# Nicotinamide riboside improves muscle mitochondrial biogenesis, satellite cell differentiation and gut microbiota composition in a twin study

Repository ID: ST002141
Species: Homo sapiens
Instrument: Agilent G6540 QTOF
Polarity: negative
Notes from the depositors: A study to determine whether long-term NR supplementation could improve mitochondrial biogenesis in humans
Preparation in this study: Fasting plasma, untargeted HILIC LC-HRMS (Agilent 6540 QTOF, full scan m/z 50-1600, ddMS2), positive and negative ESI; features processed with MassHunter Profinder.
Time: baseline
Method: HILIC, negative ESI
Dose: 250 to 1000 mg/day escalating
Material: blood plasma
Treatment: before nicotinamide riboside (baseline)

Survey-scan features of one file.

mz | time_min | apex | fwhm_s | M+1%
286.993 | 2.03 | 1.5e3 | 6 | -
304.988 | 2.03 | 1.4e3 | 10 | -
305.002 | 2.03 | 1.2e3 | 10 | -
927.006 | 2.03 | 1.1e3 | 53 | -
556.993 | 2.04 | 1.7e3 | 36 | -
316.989 | 2.04 | 1.6e3 | 26 | -
688.998 | 2.04 | 1.5e3 | 31 | -
448.998 | 2.04 | 1.5e3 | 5 | -
716.992 | 2.04 | 1.5e3 | 6 | -
901.002 | 2.04 | 1.3e3 | 44 | -
571.000 | 2.04 | 1.2e3 | 10 | -
328.988 | 2.04 | 1.2e3 | 5 | -
486.999 | 2.05 | 1.7e3 | 9 | -
761.005 | 2.05 | 1.4e3 | 9 | -
957.002 | 2.05 | 1.0e3 | 12 | -
945.008 | 2.06 | 1.1e3 | 9 | -
746.994 | 2.06 | 1.1e3 | 9 | -
247.000 | 2.06 | 1.1e3 | 12 | -
1025.006 | 2.06 | 1.1e3 | 67 | -
364.988 | 2.07 | 1.4e3 | 14 | -
278.989 | 2.07 | 1.3e3 | 34 | -
949.002 | 2.07 | 1.3e3 | 53 | -
763.007 | 2.07 | 1.2e3 | 6 | -
963.003 | 2.07 | 1.1e3 | 35 | -
284.997 | 2.09 | 1.6e3 | 9 | -
402.995 | 2.09 | 1.4e3 | 17 | -
430.992 | 2.10 | 1.6e3 | 36 | -
821.011 | 2.10 | 1.4e3 | 4 | -
474.994 | 2.10 | 1.4e3 | 7 | -
939.004 | 2.10 | 1.4e3 | 85 | -
310.994 | 2.10 | 1.3e3 | 13 | -
328.994 | 2.10 | 1.1e3 | 6 | -
785.006 | 2.10 | 1.1e3 | 6 | -
428.992 | 2.12 | 1.8e3 | 50 | -
570.996 | 2.12 | 1.7e3 | 64 | -
280.986 | 2.12 | 1.7e3 | 21 | -
937.005 | 2.13 | 1.3e3 | 54 | -
849.000 | 2.13 | 1.2e3 | 10 | -
995.003 | 2.13 | 1.1e3 | 42 | -
638.997 | 2.14 | 1.8e3 | 32 | -
642.998 | 2.14 | 1.7e3 | 71 | -
805.007 | 2.14 | 1.4e3 | 12 | -
1093.005 | 2.14 | 1.1e3 | 12 | -
372.992 | 2.15 | 1.8e3 | 8 | -
610.997 | 2.15 | 1.7e3 | 20 | -
320.995 | 2.15 | 1.5e3 | 26 | -
669.005 | 2.15 | 1.4e3 | 8 | -
957.002 | 2.15 | 1.3e3 | 28 | -
659.004 | 2.15 | 1.1e3 | 7 | -
606.995 | 2.16 | 1.7e3 | 48 | -
448.998 | 2.16 | 1.7e3 | 5 | -
360.992 | 2.16 | 1.6e3 | 29 | -
658.995 | 2.16 | 1.5e3 | 26 | -
168.990 | 2.16 | 1.3e3 | 63 | -
208.985 | 2.16 | 1.2e3 | 74 | -
873.005 | 2.16 | 1.1e3 | 11 | -
1041.010 | 2.16 | 1.1e3 | 20 | -
346.994 | 2.17 | 1.7e3 | 7 | -
354.986 | 2.17 | 1.6e3 | 5 | -
312.987 | 2.17 | 1.5e3 | 5 | -
909.003 | 2.17 | 1.4e3 | 41 | -
805.000 | 2.17 | 1.3e3 | 86 | -
291.006 | 2.17 | 1.2e3 | 10 | -
989.005 | 2.17 | 1.2e3 | 78 | -
981.004 | 2.17 | 1.1e3 | 75 | -
224.995 | 2.17 | 1.1e3 | 12 | -
742.995 | 2.18 | 1.5e3 | 10 | -
1021.006 | 2.18 | 1.1e3 | 61 | -
529.000 | 2.19 | 1.5e3 | 6 | -
613.002 | 2.19 | 1.4e3 | 9 | -
821.001 | 2.19 | 1.1e3 | 10 | -
476.991 | 2.20 | 1.5e3 | 35 | -
815.003 | 2.20 | 1.5e3 | 77 | -
628.992 | 2.20 | 1.3e3 | 7 | -
1045.000 | 2.20 | 1.1e3 | 25 | -
678.998 | 2.21 | 1.8e3 | 76 | -
258.999 | 2.21 | 1.7e3 | 31 | -
438.990 | 2.21 | 1.6e3 | 13 | -
814.997 | 2.21 | 1.1e3 | 6 | -
286.986 | 2.22 | 1.4e3 | 4 | -
977.005 | 2.22 | 1.1e3 | 67 | -
620.995 | 2.23 | 1.8e3 | 112 | -
921.004 | 2.23 | 1.2e3 | 24 | -
889.000 | 2.23 | 1.2e3 | 34 | -
306.995 | 2.24 | 1.7e3 | 7 | -
812.994 | 2.24 | 1.2e3 | 7 | -
304.993 | 2.25 | 1.6e3 | 13 | -
753.001 | 2.25 | 1.5e3 | 66 | -
398.999 | 2.25 | 1.3e3 | 9 | -
538.990 | 2.26 | 1.6e3 | 24 | -
608.994 | 2.26 | 1.5e3 | 45 | -
857.003 | 2.26 | 1.4e3 | 62 | -
293.176 | 2.26 | 1.2e3 | 32 | -
284.994 | 2.26 | 1.1e3 | 10 | -
412.990 | 2.27 | 1.7e3 | 3 | -
410.992 | 2.27 | 1.6e3 | 21 | -
484.997 | 2.27 | 1.5e3 | 12 | -
943.007 | 2.27 | 1.2e3 | 22 | -
252.987 | 2.27 | 1.1e3 | 13 | -
502.991 | 2.28 | 1.8e3 | 9 | -
334.989 | 2.28 | 1.6e3 | 9 | -
404.995 | 2.29 | 1.7e3 | 42 | -
364.992 | 2.29 | 1.5e3 | 16 | -
578.988 | 2.29 | 1.3e3 | 4 | -
1057.006 | 2.29 | 1.1e3 | 131 | -
278.988 | 2.29 | 1.1e3 | 8 | -
155.874 | 2.29 | 1.1e3 | 13 | -
498.996 | 2.30 | 1.7e3 | 44 | -
240.991 | 2.30 | 1.5e3 | 26 | -
248.997 | 2.30 | 1.1e3 | 5 | -
684.996 | 2.31 | 1.5e3 | 56 | -
606.996 | 2.32 | 1.7e3 | 52 | -
785.001 | 2.32 | 1.5e3 | 121 | -
626.997 | 2.32 | 1.5e3 | 10 | -
330.994 | 2.32 | 1.2e3 | 4 | -
460.995 | 2.33 | 1.6e3 | 16 | -
574.993 | 2.33 | 1.5e3 | 26 | -
272.997 | 2.33 | 1.1e3 | 9 | -
438.994 | 2.34 | 1.8e3 | 20 | -
462.993 | 2.35 | 1.7e3 | 78 | -
256.986 | 2.35 | 1.4e3 | 9 | -
478.989 | 2.36 | 1.4e3 | 4 | -
873.000 | 2.36 | 1.3e3 | 26 | -
322.990 | 2.37 | 1.7e3 | 7 | -
332.996 | 2.37 | 1.6e3 | 59 | -
659.000 | 2.37 | 1.4e3 | 29 | -
895.001 | 2.37 | 1.4e3 | 50 | -
288.995 | 2.37 | 1.3e3 | 28 | -
624.997 | 2.38 | 1.7e3 | 86 | -
290.996 | 2.38 | 1.3e3 | 5 | -
234.986 | 2.38 | 1.3e3 | 6 | -
905.002 | 2.38 | 1.3e3 | 35 | -
899.000 | 2.38 | 1.2e3 | 27 | -
935.003 | 2.38 | 1.1e3 | 86 | -
797.000 | 2.39 | 1.5e3 | 42 | -
911.003 | 2.39 | 1.4e3 | 46 | -
236.981 | 2.39 | 1.4e3 | 39 | -
871.002 | 2.39 | 1.3e3 | 68 | -
414.994 | 2.40 | 1.8e3 | 61 | -
372.990 | 2.40 | 1.7e3 | 5 | -
729.000 | 2.40 | 1.5e3 | 25 | -
799.001 | 2.40 | 1.5e3 | 116 | -
412.991 | 2.41 | 1.6e3 | 15 | -
833.002 | 2.42 | 1.5e3 | 53 | -
665.003 | 2.42 | 1.5e3 | 16 | -
688.998 | 2.42 | 1.4e3 | 22 | -
853.002 | 2.42 | 1.3e3 | 29 | -
212.994 | 2.42 | 1.1e3 | 10 | -
502.995 | 2.43 | 1.7e3 | 6 | -
592.995 | 2.43 | 1.7e3 | 32 | -
362.990 | 2.43 | 1.6e3 | 52 | -
838.999 | 2.43 | 1.3e3 | 7 | -
1005.006 | 2.43 | 1.3e3 | 67 | -
286.977 | 2.44 | 1.3e3 | 8 | -
220.986 | 2.44 | 1.2e3 | 13 | -
305.000 | 2.44 | 1.1e3 | 6 | -
925.002 | 2.44 | 1.1e3 | 13 | -
610.995 | 2.45 | 1.6e3 | 71 | -
576.998 | 2.45 | 1.3e3 | 7 | -
1009.005 | 2.45 | 1.2e3 | 232 | -
442.992 | 2.46 | 1.8e3 | 46 | -
360.992 | 2.46 | 1.7e3 | 11 | -
510.995 | 2.46 | 1.7e3 | 65 | -
478.995 | 2.46 | 1.7e3 | 18 | -
837.000 | 2.46 | 1.5e3 | 38 | -
266.991 | 2.46 | 1.3e3 | 26 | -
861.003 | 2.46 | 1.3e3 | 61 | -
783.000 | 2.47 | 1.6e3 | 63 | -
366.988 | 2.47 | 1.4e3 | 7 | -
714.993 | 2.47 | 1.3e3 | 6 | -
180.985 | 2.47 | 1.3e3 | 7 | -
1093.005 | 2.47 | 1.1e3 | 24 | -
672.996 | 2.48 | 1.8e3 | 288 | -
760.993 | 2.48 | 1.4e3 | 9 | -
272.993 | 2.48 | 1.2e3 | 13 | -
278.990 | 2.48 | 1.1e3 | 20 | -
600.997 | 2.49 | 1.8e3 | 20 | -
512.992 | 2.49 | 1.5e3 | 7 | -
765.000 | 2.49 | 1.5e3 | 29 | -
898.995 | 2.49 | 1.2e3 | 7 | -
250.995 | 2.50 | 1.8e3 | 48 | -
506.990 | 2.50 | 1.8e3 | 15 | -
274.988 | 2.50 | 1.5e3 | 13 | -
290.988 | 2.50 | 1.4e3 | 13 | -
857.010 | 2.50 | 1.2e3 | 4 | -
915.003 | 2.50 | 1.1e3 | 24 | -
524.993 | 2.51 | 1.8e3 | 58 | -
662.999 | 2.51 | 1.7e3 | 92 | -
298.994 | 2.51 | 1.6e3 | 24 | -
780.999 | 2.51 | 1.5e3 | 45 | -
282.998 | 2.51 | 1.3e3 | 23 | -
971.005 | 2.51 | 1.3e3 | 132 | -
436.990 | 2.52 | 1.8e3 | 9 | -
720.999 | 2.52 | 1.5e3 | 21 | -
410.987 | 2.52 | 1.5e3 | 8 | -
398.995 | 2.53 | 1.8e3 | 31 | -
922.999 | 2.53 | 1.1e3 | 9 | -
506.996 | 2.54 | 1.5e3 | 4 | -
772.995 | 2.54 | 1.5e3 | 6 | -
703.003 | 2.54 | 1.3e3 | 12 | -
254.988 | 2.54 | 1.1e3 | 8 | -
322.993 | 2.55 | 1.7e3 | 26 | -
570.992 | 2.55 | 1.5e3 | 8 | -
797.005 | 2.55 | 1.5e3 | 4 | -
923.010 | 2.55 | 1.1e3 | 13 | -
995.013 | 2.55 | 1.1e3 | 6 | -
388.994 | 2.56 | 1.7e3 | 11 | -
821.003 | 2.56 | 1.4e3 | 63 | -
286.987 | 2.56 | 1.3e3 | 6 | -
410.992 | 2.57 | 1.7e3 | 26 | -
640.991 | 2.57 | 1.6e3 | 15 | -
544.998 | 2.57 | 1.6e3 | 6 | -
875.002 | 2.57 | 1.1e3 | 48 | -
372.989 | 2.58 | 1.5e3 | 7 | -
917.003 | 2.58 | 1.3e3 | 104 | -
1027.004 | 2.58 | 1.2e3 | 49 | -
524.989 | 2.59 | 1.6e3 | 7 | -
328.991 | 2.59 | 1.5e3 | 32 | -
743.000 | 2.59 | 1.5e3 | 56 | -
901.005 | 2.59 | 1.3e3 | 25 | -
879.003 | 2.59 | 1.3e3 | 86 | -
252.989 | 2.59 | 1.2e3 | 5 | -
1075.008 | 2.59 | 1.1e3 | 51 | -
730.998 | 2.60 | 1.7e3 | 42 | -
544.987 | 2.60 | 1.7e3 | 12 | -
587.002 | 2.60 | 1.6e3 | 10 | -
354.992 | 2.60 | 1.5e3 | 9 | -
340.995 | 2.61 | 1.7e3 | 5 | -
346.993 | 2.61 | 1.7e3 | 33 | -
576.995 | 2.61 | 1.6e3 | 32 | -
496.996 | 2.61 | 1.6e3 | 6 | -
652.998 | 2.61 | 1.4e3 | 12 | -
897.001 | 2.61 | 1.2e3 | 30 | -
770.996 | 2.61 | 1.1e3 | 4 | -
180.987 | 2.61 | 1.1e3 | 6 | -
1073.008 | 2.61 | 1.1e3 | 70 | -
412.996 | 2.62 | 1.5e3 | 9 | -
622.993 | 2.62 | 1.4e3 | 13 | -
835.003 | 2.62 | 1.3e3 | 24 | -
947.005 | 2.62 | 1.2e3 | 101 | -
578.997 | 2.63 | 1.8e3 | 72 | -
534.997 | 2.63 | 1.7e3 | 12 | -
464.992 | 2.63 | 1.7e3 | 6 | -
600.993 | 2.63 | 1.6e3 | 6 | -
298.991 | 2.63 | 1.4e3 | 4 | -
289.000 | 2.63 | 1.3e3 | 8 | -
366.996 | 2.64 | 1.6e3 | 12 | -
702.992 | 2.64 | 1.3e3 | 6 | -
903.002 | 2.64 | 1.3e3 | 50 | -
709.000 | 2.64 | 1.2e3 | 18 | -
348.993 | 2.65 | 1.7e3 | 98 | -
252.991 | 2.65 | 1.4e3 | 12 | -
280.986 | 2.67 | 1.6e3 | 18 | -
943.005 | 2.67 | 1.1e3 | 26 | -
256.987 | 2.68 | 1.7e3 | 35 | -
757.000 | 2.68 | 1.7e3 | 83 | -
638.996 | 2.68 | 1.6e3 | 54 | -
708.997 | 2.68 | 1.6e3 | 33 | -
330.984 | 2.68 | 1.6e3 | 5 | -
362.987 | 2.68 | 1.4e3 | 6 | -
862.997 | 2.68 | 1.4e3 | 21 | -
384.988 | 2.68 | 1.4e3 | 8 | -
881.011 | 2.68 | 1.4e3 | 4 | -
190.994 | 2.68 | 1.1e3 | 14 | -
306.995 | 2.69 | 1.7e3 | 15 | -
260.996 | 2.69 | 1.4e3 | 20 | -
963.002 | 2.69 | 1.4e3 | 43 | -
286.977 | 2.70 | 1.7e3 | 8 | -
593.001 | 2.70 | 1.5e3 | 4 | -
656.998 | 2.70 | 1.5e3 | 22 | -
945.002 | 2.70 | 1.4e3 | 87 | -
288.996 | 2.71 | 1.6e3 | 4 | -
773.001 | 2.71 | 1.5e3 | 23 | -
598.992 | 2.71 | 1.5e3 | 6 | -
248.997 | 2.71 | 1.2e3 | 25 | -
278.990 | 2.72 | 1.4e3 | 23 | -
258.983 | 2.72 | 1.1e3 | 4 | -
722.998 | 2.73 | 1.7e3 | 195 | -
927.002 | 2.73 | 1.5e3 | 20 | -
352.984 | 2.74 | 1.6e3 | 4 | -
1045.003 | 2.74 | 1.2e3 | 55 | -
224.997 | 2.74 | 1.2e3 | 18 | -
873.003 | 2.74 | 1.2e3 | 17 | -
310.992 | 2.74 | 1.2e3 | 12 | -
360.994 | 2.75 | 1.6e3 | 5 | -
464.998 | 2.76 | 1.7e3 | 8 | -
793.003 | 2.76 | 1.6e3 | 59 | -
803.001 | 2.76 | 1.5e3 | 180 | -
382.998 | 2.77 | 1.8e3 | 6 | -
240.991 | 2.78 | 1.7e3 | 6 | -
306.996 | 2.78 | 1.5e3 | 8 | -
496.995 | 2.78 | 1.5e3 | 12 | -
805.006 | 2.78 | 1.4e3 | 9 | -
270.984 | 2.78 | 1.2e3 | 12 | -
824.997 | 2.78 | 1.1e3 | 4 | -
991.004 | 2.78 | 1.1e3 | 49 | -
528.996 | 2.79 | 1.7e3 | 39 | -
632.995 | 2.79 | 1.6e3 | 16 | -
741.000 | 2.79 | 1.5e3 | 172 | -
291.007 | 2.79 | 1.3e3 | 12 | -
248.995 | 2.79 | 1.1e3 | 4 | -
362.992 | 2.80 | 1.8e3 | 37 | -
570.995 | 2.80 | 1.7e3 | 178 | -
258.997 | 2.80 | 1.5e3 | 4 | -
260.996 | 2.80 | 1.4e3 | 12 | -
639.001 | 2.80 | 1.2e3 | 5 | -
259.000 | 2.81 | 1.8e3 | 13 | -
366.991 | 2.81 | 1.7e3 | 15 | -
733.003 | 2.81 | 1.6e3 | 13 | -
252.987 | 2.81 | 1.1e3 | 8 | -
847.008 | 2.81 | 1.1e3 | 13 | -
833.006 | 2.82 | 1.3e3 | 24 | -
791.001 | 2.82 | 1.3e3 | 17 | -
835.001 | 2.82 | 1.3e3 | 51 | -
600.993 | 2.83 | 1.8e3 | 14 | -
478.992 | 2.83 | 1.7e3 | 33 | -
526.999 | 2.83 | 1.4e3 | 5 | -
839.004 | 2.83 | 1.3e3 | 12 | -
538.996 | 2.84 | 1.6e3 | 6 | -
380.992 | 2.84 | 1.4e3 | 3 | -
298.994 | 2.85 | 1.5e3 | 13 | -
588.994 | 2.86 | 1.8e3 | 117 | -
332.999 | 2.86 | 1.7e3 | 5 | -
574.996 | 2.86 | 1.6e3 | 24 | -
734.993 | 2.86 | 1.4e3 | 10 | -
857.002 | 2.86 | 1.3e3 | 130 | -
961.005 | 2.86 | 1.2e3 | 180 | -
893.001 | 2.86 | 1.1e3 | 10 | -
556.990 | 2.87 | 1.8e3 | 5 | -
304.991 | 2.87 | 1.6e3 | 9 | -
286.987 | 2.87 | 1.6e3 | 6 | -
364.990 | 2.87 | 1.5e3 | 17 | -
897.002 | 2.87 | 1.3e3 | 42 | -
628.998 | 2.88 | 1.6e3 | 37 | -
652.995 | 2.88 | 1.5e3 | 23 | -
789.001 | 2.88 | 1.3e3 | 73 | -
959.004 | 2.88 | 1.2e3 | 116 | -
969.006 | 2.88 | 1.1e3 | 22 | -
863.008 | 2.88 | 1.1e3 | 3 | -
354.987 | 2.89 | 1.7e3 | 15 | -
255.233 | 2.89 | 1.7e3 | 18 | -
209.004 | 2.89 | 1.1e3 | 9 | -
296.996 | 2.90 | 1.8e3 | 18 | -
404.992 | 2.90 | 1.7e3 | 10 | -
626.997 | 2.90 | 1.7e3 | 31 | -
558.993 | 2.90 | 1.6e3 | 65 | -
380.996 | 2.90 | 1.4e3 | 7 | -
328.986 | 2.90 | 1.3e3 | 5 | -
825.006 | 2.90 | 1.2e3 | 4 | -
366.998 | 2.91 | 1.6e3 | 13 | -
478.997 | 2.91 | 1.5e3 | 12 | -
342.992 | 2.91 | 1.5e3 | 4 | -
612.997 | 2.92 | 1.7e3 | 95 | -
909.003 | 2.92 | 1.3e3 | 51 | -
893.002 | 2.92 | 1.3e3 | 13 | -
392.984 | 2.93 | 1.7e3 | 5 | -
688.998 | 2.93 | 1.7e3 | 26 | -
506.992 | 2.93 | 1.6e3 | 34 | -
929.004 | 2.93 | 1.1e3 | 12 | -
414.994 | 2.94 | 1.7e3 | 45 | -
344.987 | 2.94 | 1.7e3 | 12 | -
428.988 | 2.94 | 1.3e3 | 5 | -
334.989 | 2.95 | 1.5e3 | 10 | -
212.996 | 2.95 | 1.4e3 | 13 | -
1067.002 | 2.95 | 1.2e3 | 9 | -
720.999 | 2.96 | 1.4e3 | 26 | -
780.996 | 2.97 | 1.4e3 | 10 | -
758.995 | 2.97 | 1.2e3 | 6 | -
907.003 | 2.97 | 1.2e3 | 54 | -
690.997 | 2.98 | 1.6e3 | 52 | -
855.005 | 2.98 | 1.3e3 | 17 | -
904.997 | 2.98 | 1.1e3 | 4 | -
298.995 | 2.99 | 1.4e3 | 2 | -
771.002 | 2.99 | 1.4e3 | 37 | -
544.994 | 3.00 | 1.7e3 | 30 | -
520.997 | 3.00 | 1.6e3 | 13 | -
528.992 | 3.00 | 1.4e3 | 4 | -
316.994 | 3.00 | 1.4e3 | 5 | -
460.990 | 3.00 | 1.2e3 | 5 | -
1113.005 | 3.00 | 1.1e3 | 24 | -
360.991 | 3.01 | 1.6e3 | 28 | -
366.994 | 3.02 | 1.5e3 | 6 | -
364.988 | 3.02 | 1.4e3 | 6 | -
330.992 | 3.02 | 1.3e3 | 7 | -
278.990 | 3.03 | 1.5e3 | 53 | -
765.002 | 3.03 | 1.5e3 | 22 | -
847.001 | 3.03 | 1.3e3 | 66 | 49
332.996 | 3.04 | 1.8e3 | 26 | -
694.997 | 3.04 | 1.8e3 | 75 | -
254.989 | 3.04 | 1.6e3 | 65 | -
772.999 | 3.04 | 1.5e3 | 43 | -
993.008 | 3.04 | 1.3e3 | 18 | -
291.006 | 3.05 | 1.4e3 | 17 | -
703.003 | 3.05 | 1.4e3 | 5 | -
380.992 | 3.05 | 1.3e3 | 9 | -
969.002 | 3.05 | 1.1e3 | 11 | -
284.996 | 3.06 | 1.7e3 | 12 | -
298.996 | 3.06 | 1.4e3 | 2 | -
282.995 | 3.06 | 1.2e3 | 9 | -
512.995 | 3.07 | 1.8e3 | 81 | -
